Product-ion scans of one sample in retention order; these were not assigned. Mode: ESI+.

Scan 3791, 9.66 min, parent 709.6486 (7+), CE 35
106.050 48
129.102 44
655.547 53
655.748 94
655.948 100
656.149 46
773.897 47
826.430 46
830.905 71
831.407 55

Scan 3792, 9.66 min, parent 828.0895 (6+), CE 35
129.102 94
773.647 48
773.897 70
774.148 48
826.431 56
828.090 73
830.905 100
831.407 77
935.974 49
936.477 52

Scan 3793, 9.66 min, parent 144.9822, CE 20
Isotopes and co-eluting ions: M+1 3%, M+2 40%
62.929 18
103.955 50
104.008 18
121.966 93
122.019 100
131.961 5

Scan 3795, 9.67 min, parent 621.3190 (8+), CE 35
106.050 40
129.102 25
635.324 30
655.546 55
655.747 100
655.947 68
656.148 42
773.896 26
774.147 23
778.383 29

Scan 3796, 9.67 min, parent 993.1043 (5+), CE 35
129.102 100
226.118 44
244.129 31
989.902 38
990.103 47
990.295 39
1101.906 34
1148.589 65
1148.839 48
1149.091 34

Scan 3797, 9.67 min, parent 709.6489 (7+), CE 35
106.050 50
129.102 47
635.324 48
655.546 75
655.746 100
655.947 82
773.646 45
773.895 47
830.904 96
831.405 52

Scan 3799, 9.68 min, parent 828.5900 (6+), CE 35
129.102 100
769.643 35
773.896 52
774.147 51
826.430 44
830.904 73
831.406 76
935.972 41
936.474 41
993.506 38

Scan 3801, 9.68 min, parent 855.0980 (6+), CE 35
129.102 98
800.903 65
830.906 94
831.407 77
841.257 65
845.928 91
846.092 95
846.259 100
935.972 73
936.475 73

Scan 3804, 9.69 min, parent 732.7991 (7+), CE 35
106.050 81
129.102 50
655.747 44
671.349 42
677.353 37
677.552 39
677.752 41
778.386 44
830.905 100
831.407 77

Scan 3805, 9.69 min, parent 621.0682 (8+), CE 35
106.050 47
635.123 43
635.324 35
635.527 28
638.730 28
655.546 68
655.747 100
655.947 57
773.646 33
778.386 30

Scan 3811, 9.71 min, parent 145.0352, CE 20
62.929 15
103.955 42
104.008 20
121.966 80
122.019 100
131.961 4

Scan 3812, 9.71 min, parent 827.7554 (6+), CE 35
129.102 100
769.643 33
774.147 55
774.398 41
822.413 32
825.420 39
830.904 51
831.407 62
936.474 42
936.976 37

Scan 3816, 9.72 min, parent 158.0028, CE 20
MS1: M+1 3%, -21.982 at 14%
55.934 10
56.965 6
78.997 28
95.085 7
96.961 5
97.007 19
106.992 100
114.971 7
125.002 48

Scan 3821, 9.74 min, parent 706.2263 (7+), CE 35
774.017 61
774.218 60
774.418 60
788.225 100
788.426 95
788.626 98
788.827 37
886.361 72
887.962 77
888.463 67

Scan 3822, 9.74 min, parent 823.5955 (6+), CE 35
129.102 43
823.596 79
886.361 55
887.962 100
888.464 82
916.678 42
967.270 44
985.029 61
985.279 59
985.530 40

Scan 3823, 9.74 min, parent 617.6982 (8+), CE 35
569.257 83
657.022 94
657.189 62
764.067 57
764.234 59
774.018 90
774.219 60
788.225 100
788.426 93
788.626 55

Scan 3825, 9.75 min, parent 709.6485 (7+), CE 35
106.050 61
129.102 57
655.747 95
655.948 100
656.148 63
773.896 59
774.148 59
822.402 50
830.905 70
831.407 67

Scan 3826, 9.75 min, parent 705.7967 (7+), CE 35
773.816 45
774.018 60
774.218 52
788.024 76
788.225 100
788.425 78
810.841 35
886.362 80
887.962 79
888.464 55

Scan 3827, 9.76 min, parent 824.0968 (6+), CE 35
129.102 53
886.362 59
887.963 100
888.464 93
888.965 60
916.879 41
967.520 59
985.029 59
985.280 55
985.530 55

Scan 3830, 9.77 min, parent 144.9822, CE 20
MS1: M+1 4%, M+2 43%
62.929 19
103.955 53
104.008 19
121.966 100
122.019 92
131.961 6

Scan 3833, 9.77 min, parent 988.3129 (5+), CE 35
129.102 55
226.118 29
244.129 29
984.709 33
988.311 100
1145.594 47
1145.844 59
1146.094 63
1146.344 34
1146.597 27

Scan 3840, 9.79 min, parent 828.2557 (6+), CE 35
129.102 94
745.386 37
773.896 76
774.148 72
826.432 45
828.256 51
830.904 100
831.407 77
936.474 49
993.507 47

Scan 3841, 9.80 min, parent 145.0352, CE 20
62.929 19
103.955 55
104.008 17
121.966 100
122.019 94
131.961 7

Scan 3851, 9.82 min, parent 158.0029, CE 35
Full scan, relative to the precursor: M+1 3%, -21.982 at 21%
55.934 13
56.965 4
57.070 5
60.986 8
78.997 71
95.085 6
97.007 100
106.992 27
116.966 5
125.002 13

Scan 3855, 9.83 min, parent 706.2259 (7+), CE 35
774.018 51
774.218 50
774.418 54
788.225 100
788.425 89
788.626 80
788.826 53
886.361 81
887.963 85
888.464 85

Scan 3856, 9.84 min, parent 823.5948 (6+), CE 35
129.102 48
823.595 72
886.360 51
887.961 100
888.463 95
916.676 43
967.268 50
985.028 51
985.278 60
985.528 43

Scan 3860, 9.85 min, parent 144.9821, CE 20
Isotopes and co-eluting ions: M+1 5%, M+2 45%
62.929 16
75.026 6
103.955 51
104.008 20
121.966 95
122.019 100
131.962 6

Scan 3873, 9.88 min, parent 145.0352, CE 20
62.929 17
75.026 6
93.036 5
103.955 53
104.008 19
121.966 100
122.019 98
131.962 7

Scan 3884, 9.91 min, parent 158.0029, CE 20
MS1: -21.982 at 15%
55.934 4
56.965 5
78.997 21
95.085 14
96.961 5
97.007 18
106.992 100
114.971 5
125.002 33

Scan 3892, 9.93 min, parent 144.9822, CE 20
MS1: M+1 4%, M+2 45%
62.929 17
75.026 6
93.036 5
103.955 53
104.008 22
121.966 95
122.019 100
131.962 6

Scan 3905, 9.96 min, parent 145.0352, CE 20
62.929 19
75.026 7
93.036 6
103.955 51
104.008 20
121.966 100
122.019 98
131.962 6

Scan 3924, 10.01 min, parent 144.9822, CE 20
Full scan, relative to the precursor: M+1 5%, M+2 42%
62.929 18
75.026 8
93.036 6
103.955 55
104.008 17
121.966 100
122.019 92
131.962 6

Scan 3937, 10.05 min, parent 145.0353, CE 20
62.929 18
75.026 7
93.036 7
103.955 52
104.008 17
121.966 100
122.019 84
131.961 6

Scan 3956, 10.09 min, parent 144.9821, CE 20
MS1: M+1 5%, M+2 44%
62.929 18
75.026 8
93.036 6
103.955 56
104.008 16
121.966 100
122.019 75
131.961 6
144.982 4

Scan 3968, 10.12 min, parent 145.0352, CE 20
62.929 18
75.026 8
93.036 6
103.955 54
104.008 14
121.966 100
122.019 70
131.961 6

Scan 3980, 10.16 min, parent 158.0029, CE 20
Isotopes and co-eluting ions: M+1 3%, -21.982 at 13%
55.934 6
78.997 21
95.085 30
97.007 19
106.992 100
114.971 8
125.002 47
135.945 4

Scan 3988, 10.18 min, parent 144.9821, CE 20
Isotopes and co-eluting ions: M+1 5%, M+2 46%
62.929 17
75.026 8
93.036 8
103.955 56
104.008 14
121.966 100
122.019 69
131.961 7

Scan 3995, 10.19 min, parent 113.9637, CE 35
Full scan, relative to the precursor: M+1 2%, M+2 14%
42.034 10
58.998 5
62.024 10
71.029 100
72.937 5
73.047 16
80.034 18
82.014 7
91.057 14
100.024 5

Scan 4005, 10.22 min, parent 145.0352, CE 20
62.929 20
75.026 9
93.036 8
103.955 58
104.008 14
121.966 100
122.019 67
131.961 7

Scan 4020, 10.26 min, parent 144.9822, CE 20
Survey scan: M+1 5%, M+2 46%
62.929 18
75.026 10
93.036 8
103.955 54
104.008 14
121.966 100
122.019 67
131.961 6
144.982 5

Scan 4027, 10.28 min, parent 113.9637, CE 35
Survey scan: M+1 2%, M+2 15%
42.034 11
58.998 4
62.024 8
71.029 100
73.047 15
80.034 21
82.014 7
91.057 15
100.024 4

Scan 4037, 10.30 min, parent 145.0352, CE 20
62.929 17
75.026 10
93.036 8
103.955 52
104.008 11
121.966 100
122.019 60
131.961 7

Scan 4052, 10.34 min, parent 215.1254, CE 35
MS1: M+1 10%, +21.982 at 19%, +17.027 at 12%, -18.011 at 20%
43.018 100
67.054 57
75.026 64
81.070 90
91.054 41
93.036 78
95.085 72
97.064 41
123.080 39
215.125 87

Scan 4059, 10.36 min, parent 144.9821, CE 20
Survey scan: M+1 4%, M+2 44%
62.929 19
75.026 9
93.036 9
103.955 53
104.008 10
121.966 100
122.019 57
131.961 7

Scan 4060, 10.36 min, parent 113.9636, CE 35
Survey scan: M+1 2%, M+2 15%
42.034 10
58.998 5
62.024 10
71.029 100
73.047 14
80.034 15
82.014 8
91.057 13

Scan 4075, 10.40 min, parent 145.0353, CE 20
62.929 17
75.026 11
93.036 10
103.955 52
104.008 12
121.966 100
122.019 61
131.961 6

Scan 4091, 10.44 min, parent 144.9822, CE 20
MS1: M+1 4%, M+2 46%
62.929 19
75.026 10
81.014 4
93.036 9
103.955 57
104.008 11
121.966 100
122.019 59
131.961 7
144.982 4

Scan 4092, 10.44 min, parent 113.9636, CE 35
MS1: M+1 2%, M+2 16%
42.034 10
62.024 9
71.029 100
73.047 15
80.034 18
82.013 5
91.057 12
100.024 6

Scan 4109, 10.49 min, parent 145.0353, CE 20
62.929 18
75.026 9
93.036 8
103.955 55
104.008 9
121.966 100
122.019 51
131.961 6

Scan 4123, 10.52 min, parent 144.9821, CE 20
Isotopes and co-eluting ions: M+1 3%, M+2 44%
62.929 18
75.026 8
93.036 7
103.955 50
104.008 9
121.966 100
122.019 45
131.961 6

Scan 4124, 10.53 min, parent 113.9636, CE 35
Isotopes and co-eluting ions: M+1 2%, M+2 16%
42.034 11
58.998 4
62.024 12
71.029 100
73.047 17
80.034 20
82.014 7
91.057 13
100.024 4

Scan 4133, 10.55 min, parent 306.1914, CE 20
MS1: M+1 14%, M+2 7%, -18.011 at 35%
63.035 55
63.049 55
89.106 58
101.060 100
113.126 65
131.070 84
137.928 62
152.902 65
153.090 56
154.133 60

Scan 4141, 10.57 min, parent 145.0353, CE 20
62.929 19
75.026 8
93.036 7
103.955 55
104.008 10
121.966 100
122.019 53
131.962 6

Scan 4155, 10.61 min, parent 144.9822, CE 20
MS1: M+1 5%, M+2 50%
62.929 20
75.026 7
93.036 6
103.955 54
104.008 9
121.966 100
122.019 44
131.961 6
144.982 4

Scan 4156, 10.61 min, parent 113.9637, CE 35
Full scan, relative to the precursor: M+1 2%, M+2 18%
42.034 10
58.998 4
62.024 13
71.029 100
73.047 16
80.034 19
82.014 9
91.057 15

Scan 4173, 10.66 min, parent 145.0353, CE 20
62.929 18
75.026 6
93.036 6
103.955 53
104.008 9
121.966 100
122.019 47
131.961 6

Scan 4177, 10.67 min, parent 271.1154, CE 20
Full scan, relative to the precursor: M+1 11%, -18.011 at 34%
75.026 38
97.065 39
121.101 36
123.080 39
137.057 68
145.068 38
161.132 52
197.078 100
253.161 76
271.115 40

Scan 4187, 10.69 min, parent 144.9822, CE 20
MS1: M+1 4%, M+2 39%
62.929 18
75.026 5
93.036 4
103.955 55
104.008 7
121.966 100
122.019 40
131.961 7
144.982 5

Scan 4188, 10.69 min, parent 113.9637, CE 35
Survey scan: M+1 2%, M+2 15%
42.034 9
58.998 5
62.024 11
71.029 100
73.047 17
80.034 17
82.014 7
91.057 13
100.024 5

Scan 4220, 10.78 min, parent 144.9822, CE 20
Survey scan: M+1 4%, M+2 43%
62.929 20
75.026 6
93.036 5
103.955 56
104.008 8
121.966 100
122.019 35
131.961 7
144.982 5

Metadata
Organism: Homo sapiens
MS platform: Thermo Orbitrap Fusion Lumos Tribrid
Health: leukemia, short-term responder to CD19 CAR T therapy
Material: CAR-T cells
Treatment: rapamycin (mTOR inhibitor)
Method: reversed-phase positive mode
Sample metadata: outcome: Short term responders
Data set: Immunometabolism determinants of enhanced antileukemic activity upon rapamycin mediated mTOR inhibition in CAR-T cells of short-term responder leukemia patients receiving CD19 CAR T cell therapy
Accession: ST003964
